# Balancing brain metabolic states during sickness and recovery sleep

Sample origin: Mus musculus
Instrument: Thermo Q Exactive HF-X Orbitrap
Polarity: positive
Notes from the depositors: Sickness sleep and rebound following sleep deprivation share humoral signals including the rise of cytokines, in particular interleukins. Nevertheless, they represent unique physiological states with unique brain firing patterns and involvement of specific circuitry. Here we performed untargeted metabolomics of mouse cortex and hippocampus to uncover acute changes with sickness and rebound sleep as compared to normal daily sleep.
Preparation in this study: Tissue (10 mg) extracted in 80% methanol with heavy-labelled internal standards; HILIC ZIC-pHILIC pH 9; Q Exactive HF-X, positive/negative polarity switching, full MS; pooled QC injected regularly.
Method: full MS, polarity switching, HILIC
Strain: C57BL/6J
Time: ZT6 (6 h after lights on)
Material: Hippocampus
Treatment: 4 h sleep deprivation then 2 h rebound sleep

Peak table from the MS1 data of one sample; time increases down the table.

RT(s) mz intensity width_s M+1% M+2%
1448 97.0760 3.7e5 5 - -
1449 194.0844 3.4e6 17 - -
1449 118.0861 2.7e6 48 - -
1450 88.0756 6.0e6 10 - -
1453 239.1387 4.7e6 21 - -
1455 140.0818 5.8e5 5 - -
1455 123.0664 4.6e5 10 - -
1455 137.0821 3.4e5 6 - -
1459 194.0845 3.4e6 9 - -
1463 85.0760 9.4e5 5 - -
1464 88.0756 6.2e6 13 - -
1464 98.0712 1.3e6 5 - -
1464 140.0818 1.0e6 5 - -
1464 123.0665 8.8e5 6 - -
1464 112.0868 7.7e5 5 - -
1464 137.0821 6.7e5 6 - -
1464 84.0556 6.1e5 5 - -
1464 126.0662 4.4e5 5 - -
1464 110.0712 4.3e5 5 - -
1464 122.0712 4.1e5 5 - -
1464 156.0767 3.6e5 7 - -
1464 152.0818 3.4e5 5 - -
1464 136.0869 3.4e5 5 - -
1464 149.0821 2.9e5 5 - -
1465 104.0705 4.5e6 17 - -
1467 194.0845 3.6e6 11 - -
1468 171.1127 4.8e6 21 - -
1468 118.0862 3.4e6 11 - -
1471 88.0756 6.1e6 6 - -
1473 104.0705 4.6e6 9 - -
1474 171.1126 4.6e6 6 - -
1474 239.1387 4.6e6 6 - -
1474 130.1589 2.6e6 103 - -
1475 194.0844 3.5e6 6 - -
1480 104.0705 4.8e6 13 - -
1480 114.0661 4.3e6 23 - -
1480 118.0861 3.7e6 32 - -
1481 73.0759 5.2e5 5 - -
1481 140.0817 5.0e5 5 - -
1484 98.0712 1.2e6 5 - -
1484 85.0760 9.1e5 6 - -
1484 112.0868 6.9e5 5 - -
1484 110.0712 5.6e5 5 - -
1484 97.0760 4.1e5 5 - -
1484 111.0916 3.3e5 10 - -
1484 103.0865 3.1e5 5 - -
1491 239.1387 5.0e6 17 - -
1491 171.1127 4.9e6 18 - -
1491 194.0844 4.1e6 33 - -
1491 125.0709 4.0e6 278 - -
1491 190.1072 1.8e6 102 - -
1492 85.0759 1.2e6 5 - -
1499 85.0760 1.2e6 5 - -
1499 103.0865 4.0e5 7 - -
1501 114.0662 4.0e6 13 - -
1501 190.1072 1.8e6 16 - -
1505 171.1127 4.9e6 15 - -
1506 104.0705 5.3e6 8 - -
1506 239.1388 4.5e6 8 - -
1507 135.1015 3.0e6 67 - -
1508 85.0760 3.6e6 5 - -
1508 83.0603 1.8e6 128 - -
1508 98.0712 1.2e6 5 - -
1508 103.0865 1.0e6 8 - -
1508 110.0712 9.4e5 5 - -
1508 84.0556 6.4e5 5 - -
1508 97.0760 4.7e5 5 - -
1508 76.0392 4.6e5 10 - -
1508 122.0712 3.9e5 6 - -
1508 154.9901 3.8e5 13 - -
1508 87.0553 3.5e5 6 - -
1512 114.0661 3.9e6 16 - -
1513 104.0705 4.8e6 9 - -
1513 239.1387 4.6e6 31 - -
1516 104.0705 5.3e6 11 - -
1517 154.9901 3.0e5 9 - -
1522 118.0861 3.3e6 14 - -
1527 118.0861 3.6e6 26 - -
1527 190.1072 1.7e6 15 - -
1528 103.0865 8.1e5 6 - -
1528 76.0392 3.5e5 9 - -
1529 124.0969 1.4e6 6 - -
1530 98.0712 4.2e6 5 - -
1530 112.0868 3.2e6 5 - -
1530 137.0821 2.0e6 6 - -
1530 140.0817 1.9e6 5 - -
1530 123.0664 1.5e6 8 - -
1530 110.0712 1.2e6 5 - -
1530 122.0712 1.1e6 5 - -
1530 165.0770 1.0e6 6 - -
1530 136.0869 8.6e5 5 - -
1530 97.0760 8.5e5 5 - -
1530 163.0977 7.4e5 5 - -
1530 125.0821 7.3e5 5 - -
1530 126.0661 7.3e5 5 - -
1530 149.0821 7.3e5 6 - -
1530 84.0556 7.0e5 8 - -
1530 176.0928 6.6e5 7 - -
1530 167.0927 6.5e5 5 - -
1530 152.0818 6.5e5 5 - -
1530 138.0661 6.3e5 5 - -
1530 154.0974 6.3e5 6 - -
1530 193.1083 6.3e5 6 - -
1530 128.0818 6.1e5 6 - -
1530 170.0922 5.4e5 6 - -
1530 95.0603 5.4e5 5 - -
1530 156.0767 5.2e5 5 - -
1530 153.0769 5.0e5 7 - -
1530 188.0928 4.6e5 8 - -
1530 217.1195 4.4e5 8 - -
1530 209.1031 4.4e5 5 - -
1530 150.0661 4.0e5 5 - -
1530 108.0556 3.7e5 5 - -
1530 117.0657 3.6e5 7 - -
1530 142.0611 3.4e5 6 - -
1530 232.1187 3.3e5 5 - -
1530 192.0879 3.3e5 6 - -
1530 109.0760 3.3e5 10 - -
1530 168.0767 3.2e5 3 - -
1530 148.0869 2.9e5 6 - -
1530 182.0924 2.9e5 6 - -
1533 104.0705 5.3e6 7 - -
1537 114.0661 4.2e6 16 - -
1538 171.1127 4.9e6 29 - -
1541 114.0662 3.6e6 10 - -
1543 239.1388 4.6e6 9 - -
1543 124.0969 1.4e6 6 - -
1544 85.0760 1.3e6 5 - -
1544 112.0868 1.1e6 7 - -
1544 110.0712 8.4e5 7 - -
1544 97.0760 5.2e5 7 - -
1544 111.0917 5.0e5 6 - -
1544 103.0865 4.2e5 7 - -
1546 171.1127 4.9e6 10 - -
1547 124.0967 1.5e6 7 - -
1548 190.1072 1.8e6 13 - -
1548 154.9901 5.0e5 7 - -
1554 112.0868 4.6e6 5 - -
1554 73.0760 4.5e6 5 - -
1554 114.0662 3.9e6 8 - -
1554 140.0818 3.0e6 5 - -
1554 137.0822 2.2e6 6 - -
1554 84.0556 1.8e6 5 - -
1554 179.0926 1.6e6 6 - -
1554 165.0771 1.3e6 5 - -
1554 123.0664 1.2e6 6 - -
1554 170.0923 1.2e6 11 - -
1554 126.0661 1.2e6 5 - -
1554 152.0817 1.1e6 5 - -
1554 156.0767 1.1e6 5 - -
1554 110.0712 1.1e6 5 - -
1554 128.0818 1.1e6 5 - -
1554 97.0760 1.0e6 5 - -
1554 113.0709 1.0e6 5 - -
1554 167.0927 1.0e6 6 - -
1554 102.0661 9.8e5 5 - -
1554 122.0712 9.7e5 5 - -
1554 141.0770 9.5e5 6 - -
1554 117.0658 9.2e5 6 - -
1554 136.0869 8.5e5 5 - -
1554 138.0661 7.0e5 5 - -
1554 163.0977 6.9e5 6 - -
1554 125.0821 6.9e5 5 - -
1554 89.0709 6.7e5 5 - -
1554 149.0821 6.4e5 6 - -
1554 142.0611 6.1e5 5 - -
1554 176.0927 5.8e5 7 - -
1554 209.1032 5.2e5 5 - -
1554 139.0977 5.0e5 6 - -
1554 184.1079 4.8e5 6 - -
1554 143.0814 4.8e5 5 - -
1554 191.0926 4.6e5 9 - -
1554 100.0505 4.5e5 5 - -
1554 100.0392 4.1e5 5 - -
1554 87.0552 4.0e5 5 - -
1554 115.0865 3.7e5 8 - -
1554 129.0658 3.5e5 5 - -
1554 232.1187 3.4e5 7 - -
1554 101.0345 3.4e5 5 - -
1554 150.0661 3.3e5 5 - -
1554 202.1083 3.2e5 9 - -
1554 131.0815 3.0e5 6 - -
1554 75.0552 2.8e5 6 - -
1555 104.0705 5.9e6 7 - -
1555 130.1590 4.2e6 71 - -
1555 85.0760 3.5e6 3 - -
1555 103.0865 1.2e6 7 - -
1556 171.1127 4.9e6 8 - -
1556 239.1387 4.5e6 10 - -
